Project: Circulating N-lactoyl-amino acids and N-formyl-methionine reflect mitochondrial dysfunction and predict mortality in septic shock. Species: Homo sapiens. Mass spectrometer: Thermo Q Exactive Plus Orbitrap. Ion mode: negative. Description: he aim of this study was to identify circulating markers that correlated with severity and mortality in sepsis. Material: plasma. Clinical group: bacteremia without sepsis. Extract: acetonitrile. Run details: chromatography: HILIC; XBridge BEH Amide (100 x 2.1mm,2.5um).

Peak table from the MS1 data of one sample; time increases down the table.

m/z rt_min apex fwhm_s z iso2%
206.051 2.63 8.4e4 12 - -
232.029 2.63 8.1e4 11 - -
320.958 2.63 7.3e4 8 - -
637.091 2.63 7.0e4 5 - -
344.026 2.63 6.5e4 27 - -
157.050 2.63 6.5e4 13 - -
115.944 2.63 5.9e4 9 - -
206.082 2.63 5.7e4 9 - -
101.007 2.63 5.6e4 16 - -
100.896 2.63 5.1e4 27 - -
158.950 2.63 4.6e4 12 - -
94.005 2.63 4.1e4 44 - -
132.057 2.63 3.7e4 39 - -
215.057 2.63 3.3e4 19 - -
226.765 2.63 3.1e4 9 - -
170.082 2.65 2.5e5 12 - -
475.004 2.65 2.3e5 41 - -
101.009 2.65 1.5e5 14 - -
165.029 2.65 1.5e5 13 - -
199.007 2.65 9.0e4 12 - -
550.990 2.65 7.8e4 21 - -
112.004 2.65 7.5e4 12 - -
343.995 2.65 7.5e4 26 - -
251.072 2.65 6.9e4 21 - -
631.071 2.65 6.3e4 7 - -
116.063 2.65 4.7e4 11 - -
113.024 2.67 3.5e5 11 - -
195.114 2.67 6.0e4 15 - -
339.051 2.67 5.3e4 6 - -
283.192 2.67 4.9e4 12 - -
794.084 2.67 4.4e4 18 - -
160.948 2.67 3.9e4 18 - -
108.022 2.67 3.5e4 18 - -
92.035 2.69 3.1e5 8 - -
96.970 2.69 2.0e5 8 - -
108.031 2.69 1.9e5 12 - -
213.017 2.69 1.7e5 9 - -
136.052 2.69 1.4e5 12 - -
219.038 2.69 1.4e5 8 - -
98.967 2.69 1.1e5 7 - -
